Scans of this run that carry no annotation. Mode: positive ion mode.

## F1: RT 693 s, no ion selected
# VERY STRONG [> 60 %]
524.200 648.900 700.400 701.800 739.800
# STRONG [25–60 %]
471.800 487.300 512.900 523.100 533.300 559.000 590.600 610.400 682.000 769.200 830.700 847.700 892.300

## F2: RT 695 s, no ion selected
# VERY STRONG [> 60 %]
700.300 701.800 738.500 740.000 740.600 787.600
# STRONG [25–60 %]
457.600 467.600 510.800 580.500 616.400 642.100 667.700 693.400 816.400 826.500 867.700 939.400

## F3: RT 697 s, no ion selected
# VERY STRONG [> 60 %]
665.600 738.200 740.200
# STRONG [25–60 %]
494.500 530.300 556.000 627.700 653.400 725.000 750.700 802.100 807.700 812.300 837.900 873.800 881.300 899.500 935.200

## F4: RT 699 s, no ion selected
# VERY STRONG [> 60 %]
510.600 636.400 662.100 718.800 739.000 743.700 889.700 927.900
# STRONG [25–60 %]
469.900 480.000 541.600 567.300 618.800 639.000 726.100 839.000 849.100 874.800

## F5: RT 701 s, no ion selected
# VERY STRONG [> 60 %]
503.600 664.300 699.900 738.000 743.100 743.700
# STRONG [25–60 %]
481.000 516.900 532.500 542.600 568.200 629.800 639.900 646.900 665.600 727.100 742.500 911.700

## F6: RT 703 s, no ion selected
# VERY STRONG [> 60 %]
524.900 664.200 700.300 744.800 824.300
# STRONG [25–60 %]
507.700 533.300 543.500 594.900 620.500 656.400 666.500 718.000 728.100 753.800 825.500 831.000 851.200

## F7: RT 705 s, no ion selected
# VERY STRONG [> 60 %]
457.400 493.200 508.700 544.600 554.800 560.400 616.300 641.900 652.100 765.000 790.700 826.600 852.200 862.400 877.900 888.100 913.700 949.600

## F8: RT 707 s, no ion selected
# VERY STRONG [> 60 %]
524.900 700.700 743.400 744.900 949.300
# STRONG [25–60 %]
468.700 478.900 504.500 540.300 591.700 653.200 662.300 689.100 703.900 837.800 847.900 930.800 935.100

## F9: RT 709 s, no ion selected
# VERY STRONG [> 60 %]
454.200 505.600 542.700 557.000 567.100 582.800 613.100 629.800 674.600 700.300 726.000 739.000 743.300 761.800 797.700 823.400 874.700 946.400

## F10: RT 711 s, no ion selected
# VERY STRONG [> 60 %]
455.400 491.200 501.300 524.400 527.000 554.800 588.500 639.800 665.500 675.700 701.400 703.200 762.900 788.600 860.200 885.900 896.100 937.300

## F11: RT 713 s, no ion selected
# VERY STRONG [> 60 %]
451.100 487.000 512.700 538.300 599.700 610.000 686.900 700.300 703.400 738.000 743.500 806.900 810.000 835.700 871.500 897.200 907.400 940.000

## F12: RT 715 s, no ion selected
# VERY STRONG [> 60 %]
554.800 686.000 700.900 738.700 739.200
# STRONG [25–60 %]
482.800 508.500 544.400 570.000 595.600 728.800 754.600 764.700 816.100 877.600 903.300 929.000 939.000

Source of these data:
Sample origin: Homo sapiens
Preparation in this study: Folch lipid extraction of cell pellets with EquiSPLASH and ceramide internal standards; LC-MS/MS on Agilent 6490 QQQ with precursor and neutral loss scans (MS+, MS-, NL87, NL141, P184, P241-P369, P264).
Sample: strain: hMEC FL2; method: P264 scan; material: mammary epithelial stem-like cells
Title: Glucose-6-phosphate-dehydrogenase on old peroxisomes maintains self-renewal of epithelial stem cells after asymmetric cell division
